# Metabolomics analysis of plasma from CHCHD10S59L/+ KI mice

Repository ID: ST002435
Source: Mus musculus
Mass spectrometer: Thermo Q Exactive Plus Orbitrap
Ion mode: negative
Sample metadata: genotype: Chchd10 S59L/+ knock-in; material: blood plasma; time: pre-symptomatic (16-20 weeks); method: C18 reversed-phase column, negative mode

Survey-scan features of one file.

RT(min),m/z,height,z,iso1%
1.24,88.039,9.7e5,-,-
1.24,60.595,3.6e5,-,-
1.25,117.928,1.0e6,-,-
1.25,71.012,8.1e5,-,-
1.25,640.097,6.1e5,-,-
1.25,248.097,4.5e5,-,-
1.25,116.071,3.2e5,-,-
1.25,233.030,3.2e5,-,-
1.25,608.092,3.0e5,-,-
1.26,674.043,3.7e5,-,-
1.26,290.691,3.0e5,-,-
1.26,68.994,8.1e5,-,-
1.26,72.992,3.6e5,-,-
1.27,104.927,6.6e5,-,-
1.27,495.093,3.7e5,-,-
1.28,187.072,8.4e5,-,-
1.28,203.067,3.1e5,-,-
1.28,78.971,2.1e5,-,-
1.28,86.023,3.4e5,-,-
1.28,291.477,3.1e5,-,-
1.28,58.004,3.1e5,-,-
1.29,157.097,5.5e5,-,-
1.29,190.035,3.9e5,-,-
1.29,59.011,3.0e5,-,-
1.29,59.012,2.9e5,-,-
1.29,418.964,3.7e5,-,-
1.30,291.731,2.9e5,-,-
1.30,622.133,2.8e5,-,-
1.30,110.975,1.0e6,-,-
1.30,203.103,8.6e5,-,-
1.30,133.013,4.4e5,-,-
1.30,291.224,4.1e5,-,-
1.30,103.039,2.0e5,-,-
1.31,459.067,4.9e5,-,-
1.31,290.692,3.7e5,-,-
1.31,143.082,3.8e5,-,-
1.31,740.181,2.9e5,-,-
1.32,174.040,6.5e5,-,-
1.32,579.084,5.6e5,-,-
1.32,608.093,3.8e5,-,-
1.32,176.056,3.3e5,-,-
1.32,225.062,2.7e5,-,-
1.32,58.003,2.7e5,-,-
1.33,393.014,9.4e5,-,-
1.33,644.089,7.8e5,-,-
1.33,460.116,4.1e5,-,-
1.33,184.985,2.1e5,-,-
1.33,233.030,3.3e5,-,-
1.33,586.182,3.0e5,-,-
1.34,691.003,2.3e5,-,-
1.34,125.023,2.2e5,-,-
1.35,143.034,2.9e5,-,-
1.35,100.925,1.6e5,-,-
1.35,86.023,4.2e5,-,-
1.36,98.948,3.7e5,-,-
1.36,622.133,3.5e5,-,-
1.36,242.043,2.4e5,-,-
1.36,171.077,1.8e5,-,-
1.36,661.098,1.0e6,-,-
1.36,373.009,4.7e5,-,-
1.36,307.079,2.5e5,-,-
1.36,87.031,2.4e5,-,-
1.36,412.965,2.2e5,-,-
1.36,627.092,8.4e5,-,-
1.36,415.964,2.8e5,-,-
1.36,368.009,2.5e5,-,-
1.36,239.077,2.4e5,-,-
1.36,135.970,2.2e5,-,-
1.37,99.925,1.0e6,-,-
1.37,291.214,8.6e5,-,-
1.38,607.133,2.5e5,-,-
1.38,628.094,3.1e5,-,-
1.39,217.016,2.5e5,-,-
1.39,691.003,2.5e5,-,-
1.40,662.101,3.0e5,-,-
1.40,315.042,9.3e5,-,-
1.40,88.039,3.9e5,-,-
1.40,145.923,2.1e5,-,-
1.40,483.111,4.4e5,-,-
1.40,113.023,3.2e5,-,-
1.40,290.692,1.6e5,-,-
1.41,129.018,8.9e5,-,-
1.41,344.164,2.0e5,-,-
1.41,290.946,7.5e5,-,-
1.41,351.057,4.2e5,-,-
1.42,639.150,3.3e5,-,-
1.42,416.963,2.5e5,-,-
1.42,90.026,8.0e5,-,-
1.42,646.090,6.2e5,-,-
1.42,58.302,2.4e5,-,-
1.42,477.076,1.9e5,-,-
1.43,692.006,2.6e5,-,-
1.43,290.955,5.1e5,-,-
1.43,233.030,1.7e5,-,-
1.43,98.948,1.6e5,-,-
1.43,93.381,1.6e5,-,-
1.43,239.077,1.6e5,-,-
1.44,638.148,1.1e6,-,-
1.44,135.030,2.2e5,-,-
1.44,273.066,2.1e5,-,-
1.44,447.959,4.8e5,1,33
1.44,691.059,2.4e5,-,-
1.44,390.055,8.9e5,-,-
1.44,184.954,8.0e5,-,-
1.44,659.073,2.1e5,-,-
1.44,190.950,1.7e5,-,-
1.45,85.028,3.6e5,-,-
1.45,391.047,2.8e5,-,-
1.45,343.827,1.6e5,3,90
1.45,406.993,2.4e5,-,-
1.46,505.094,3.2e5,-,-
1.46,291.214,3.1e5,-,-
1.46,314.070,3.0e5,-,-
1.46,411.033,1.8e5,-,-
1.46,345.964,5.5e5,-,-
1.46,98.955,3.8e5,-,-
1.46,118.926,3.7e5,-,-
1.46,203.067,2.7e5,-,-
1.46,78.971,2.0e5,-,-
1.46,659.101,1.6e5,-,-
1.47,145.036,3.7e5,-,-
1.48,234.081,4.7e5,-,-
1.48,672.064,1.6e5,-,-
1.48,478.017,1.6e5,-,-
1.48,458.110,5.0e5,-,-
1.48,158.900,2.2e5,-,-
1.48,714.010,1.9e5,-,-
1.48,348.007,1.8e5,-,-
1.48,167.020,1.7e5,-,-
1.48,331.046,1.7e5,-,-
1.49,647.086,8.2e5,1,38
1.49,289.938,3.2e5,-,-
1.49,153.868,3.2e5,-,-
1.49,215.033,1.9e5,-,-
1.49,351.862,1.8e5,-,-
1.49,87.044,1.5e5,-,-
1.50,701.996,2.2e5,-,-
1.50,247.057,1.6e5,-,-
1.50,351.998,8.6e5,-,-
1.50,348.999,6.2e5,1,13
1.50,649.085,5.3e5,-,-
1.50,329.031,3.3e5,-,-
1.50,333.004,2.8e5,-,-
1.50,279.909,2.7e5,-,-
1.50,231.062,2.1e5,-,-
1.51,315.885,2.1e5,-,-
1.51,701.001,1.8e5,-,-
1.51,87.007,1.0e6,-,-
1.51,145.013,9.8e5,-,-
1.51,78.958,2.4e5,-,-
1.51,401.954,1.9e5,-,-
1.51,317.882,1.7e5,-,-
1.52,118.926,4.5e5,-,-
1.52,698.000,5.1e5,1,42
1.53,116.034,6.0e5,-,-
1.53,111.019,4.0e5,-,-
1.53,133.050,2.5e5,-,-
1.53,379.972,1.9e5,-,-
1.53,193.839,7.0e5,-,-
1.53,118.926,4.8e5,-,-
1.53,118.932,1.9e5,-,-
1.53,265.944,1.6e5,-,-
1.54,195.837,2.8e5,-,-
1.54,197.835,2.1e5,-,-
1.54,443.921,7.2e5,1,22
1.54,630.993,2.5e5,-,-
1.55,99.924,7.5e5,-,-
1.55,191.842,5.5e5,-,-
1.55,310.097,3.0e5,-,-
1.55,244.940,2.2e5,-,-
1.55,176.825,1.7e5,-,-
1.55,155.009,1.7e5,-,-
1.55,214.849,1.6e5,-,-
1.55,374.979,1.6e5,-,-
1.56,216.853,2.6e5,-,-
1.56,255.060,1.7e5,-,-
1.56,157.061,3.1e5,-,-
1.56,199.072,2.7e5,-,-
1.56,411.983,2.2e5,-,-
1.57,175.072,5.2e5,-,-
1.57,172.829,9.7e5,1,15
1.57,99.924,6.2e5,-,-
1.57,331.996,3.0e5,-,-
1.57,381.006,2.4e5,-,-
1.57,321.967,2.0e5,-,-
1.57,191.056,2.0e5,-,-
1.58,118.926,4.7e5,-,-
1.58,283.995,2.1e5,-,-
1.59,101.023,8.7e5,-,-
1.59,114.933,8.1e5,-,-
1.59,99.925,6.2e5,-,-
1.59,460.923,6.8e5,-,-
1.59,286.993,2.3e5,-,-
1.59,323.029,1.8e5,-,-
1.59,159.029,1.6e5,-,-
1.60,115.003,8.6e5,1,6
1.60,229.047,5.7e5,-,-
1.60,222.811,1.7e5,-,-
1.60,218.817,4.1e5,-,-
1.60,313.881,1.7e5,-,-
1.61,220.814,4.7e5,-,-
1.61,279.768,1.8e5,-,-
1.61,311.884,1.8e5,-,-
1.61,160.892,1.7e5,-,-
1.61,215.886,1.7e5,-,-
1.61,292.872,7.8e5,-,-
1.61,272.958,4.5e5,-,-
1.61,352.014,2.2e5,-,-
1.61,244.963,2.1e5,-,-
1.61,196.022,2.1e5,-,-
1.61,286.882,1.8e5,-,-
1.62,118.926,4.9e5,-,-
1.62,219.077,3.8e5,-,-
1.62,174.828,2.2e5,-,-
1.62,196.028,2.1e5,-,-
1.62,262.929,1.8e5,-,-
1.62,185.993,1.5e5,-,-
1.62,130.050,2.2e5,-,-
1.63,351.016,2.2e5,-,-
1.63,250.952,1.7e5,-,-
1.63,252.900,1.6e5,-,-
1.63,130.039,2.1e5,-,-
1.64,268.044,1.9e5,-,-
1.64,298.974,2.0e5,-,-
1.64,246.935,1.7e5,-,-
1.65,227.960,9.3e5,-,-
1.65,358.048,3.5e5,1,22
1.65,290.929,1.9e5,-,-
1.65,216.944,8.5e5,-,-
1.65,153.868,5.9e5,-,-
1.65,412.061,2.9e5,-,-
1.65,347.031,2.6e5,-,-
1.65,99.008,5.5e5,-,-
1.65,275.010,5.1e5,-,-
1.65,155.865,3.5e5,-,-
1.65,348.019,2.9e5,-,-
1.65,432.120,1.6e5,-,-
1.66,287.958,2.6e5,-,-
1.66,130.086,7.7e5,-,-
1.66,256.105,2.2e5,-,-
1.66,337.003,2.1e5,-,-
1.67,301.026,1.9e5,-,-
1.67,292.926,1.6e5,-,-
1.67,257.028,1.6e5,-,-
1.67,118.926,4.4e5,-,-
1.67,251.913,3.0e5,-,-
1.68,267.899,2.2e5,-,-
1.68,104.927,2.0e5,-,-
1.68,236.969,1.6e5,-,-
1.68,261.942,6.8e5,-,-
1.68,243.881,4.7e5,-,-
1.68,326.972,2.6e5,-,-
1.69,279.858,1.0e6,1,7
1.69,277.861,1.0e6,-,-
1.70,233.947,3.4e5,-,-
1.70,185.056,3.3e5,-,-
1.70,118.926,4.3e5,-,-
1.70,160.061,2.5e5,-,-
1.70,225.017,1.8e5,-,-
1.71,367.011,9.7e5,-,-
1.71,368.010,8.3e5,-,-
1.71,193.815,4.3e5,-,-
1.71,175.024,2.3e5,-,-
1.71,201.802,8.8e5,-,-
1.72,99.925,5.8e5,-,-
1.73,160.841,4.8e5,-,-
1.73,123.901,2.4e5,-,-
1.73,215.886,3.0e5,-,-
1.73,383.957,1.8e5,-,-
1.73,118.926,4.1e5,-,-
1.73,90.932,2.0e5,-,-
1.73,164.835,1.8e5,-,-
1.73,279.768,1.6e5,-,-
1.74,235.072,3.2e5,-,-
1.74,162.838,4.9e5,-,-
1.75,257.820,6.7e5,-,-
1.75,215.868,4.5e5,-,-
1.75,157.862,4.5e5,-,-
1.75,118.926,4.4e5,-,-
1.76,356.007,3.1e5,-,-
1.76,297.734,1.6e5,-,-
1.77,356.112,2.2e5,1,22
1.77,153.868,2.2e5,-,-
1.77,197.902,3.8e5,-,-
1.77,362.051,1.9e5,-,-
1.77,160.892,1.7e5,-,-
1.78,178.017,5.8e5,1,9
1.78,188.056,5.1e5,-,-
1.78,261.851,3.5e5,-,-
1.78,227.894,2.6e5,-,-
1.78,219.845,2.0e5,-,-
1.78,277.771,1.6e5,-,-
1.79,161.849,3.1e5,-,-
1.80,209.834,4.8e5,-,-
1.80,99.925,4.6e5,-,-
1.80,118.926,4.0e5,-,-
1.80,124.890,2.0e5,-,-
1.81,114.933,7.1e5,-,-
1.81,122.893,6.5e5,-,-
1.81,157.862,5.3e5,-,-
1.81,290.089,3.4e5,-,-
1.81,125.872,2.1e5,-,-
1.82,159.859,3.5e5,-,-
1.82,259.817,2.6e5,-,-
1.82,225.897,7.9e5,-,-
1.82,163.846,3.0e5,-,-
1.82,177.844,1.8e5,-,-
1.84,99.925,4.6e5,-,-
1.84,217.865,3.1e5,-,-
1.84,98.963,2.8e5,-,-
1.85,342.120,4.0e5,1,21
1.85,295.005,1.7e5,-,-
1.85,160.892,1.7e5,-,-
1.85,279.039,5.4e5,1,15
1.86,289.068,6.1e5,1,15
1.86,387.985,2.4e5,-,-
1.87,147.029,2.6e5,-,-
1.87,341.030,2.0e5,-,-
1.87,255.822,7.0e5,-,-
1.87,144.923,4.4e5,-,-
1.87,162.893,2.7e5,-,-
1.90,104.042,7.7e5,-,-
1.90,124.006,2.0e5,-,-
1.91,171.027,4.4e5,-,-
1.91,202.965,2.3e5,-,-
1.91,229.069,2.0e5,-,-
1.91,118.926,4.1e5,-,-
1.91,59.013,3.9e5,-,-
1.91,265.879,2.4e5,-,-
1.91,245.947,1.9e5,-,-
1.92,237.934,1.1e6,-,-
1.92,99.925,4.8e5,-,-
1.92,224.023,3.7e5,-,-
1.92,239.931,3.5e5,-,-
1.92,225.909,2.6e5,-,-
1.92,245.967,2.4e5,-,-
1.92,273.888,2.2e5,1,24
1.92,185.962,2.0e5,-,-
1.92,364.891,1.9e5,-,-
1.92,203.972,1.6e5,-,-
1.92,222.989,2.8e5,-,-
1.92,297.945,1.8e5,-,-
1.93,61.987,3.0e5,-,-
1.93,245.983,2.8e5,-,-
1.93,228.909,1.9e5,-,-
1.93,232.998,3.2e5,-,-
1.93,263.882,2.6e5,-,-
1.98,179.841,1.8e5,-,-
1.98,142.050,1.8e5,-,-
2.00,118.926,3.7e5,-,-
2.00,87.007,5.8e5,-,-
2.00,119.034,5.7e5,-,-
2.01,612.149,1.7e5,-,-
2.01,235.073,2.0e5,-,-
2.02,611.146,7.3e5,-,-
2.02,99.925,4.8e5,-,-
2.02,236.930,1.5e5,-,-
2.03,73.028,2.6e5,-,-
2.05,237.934,3.0e5,-,-
2.05,68.994,8.8e5,-,-
2.05,114.933,6.6e5,-,-
2.05,130.050,5.7e5,-,-
2.05,87.007,5.3e5,-,-
2.05,144.923,4.3e5,-,-
2.06,118.926,3.4e5,-,-
2.06,253.919,7.3e5,-,-
2.07,73.028,5.3e5,-,-
2.07,156.894,1.5e5,-,-
2.08,114.933,6.3e5,-,-
2.08,143.034,2.2e5,-,-
2.09,174.828,2.5e5,-,-
2.10,99.925,4.6e5,-,-
2.10,253.093,2.7e5,-,-
2.10,320.063,1.7e5,-,-
2.11,99.925,4.0e5,-,-
2.11,118.926,3.3e5,-,-
2.15,219.077,7.4e5,-,-
2.15,99.925,5.1e5,-,-
2.15,118.926,3.4e5,-,-
2.21,99.925,4.6e5,-,-
2.21,253.861,2.6e5,-,-
2.21,215.887,2.5e5,-,-
2.21,347.040,1.9e5,-,-
2.21,96.934,1.8e5,-,-
2.21,261.893,1.6e5,-,-
2.22,239.903,4.2e5,-,-
2.22,164.947,2.9e5,-,-
2.22,251.864,2.6e5,-,-
2.22,236.930,1.6e5,-,-
2.24,118.926,3.6e5,-,-
2.24,185.892,1.5e5,-,-
2.24,198.885,1.7e5,-,-
2.26,96.984,1.6e5,-,-
2.27,99.925,4.4e5,-,-
2.28,114.933,6.3e5,-,-
2.28,358.811,3.4e5,-,-
2.28,96.985,1.7e5,-,-
2.30,133.050,1.9e5,-,-
2.30,99.925,4.9e5,-,-
2.30,227.905,4.7e5,-,-
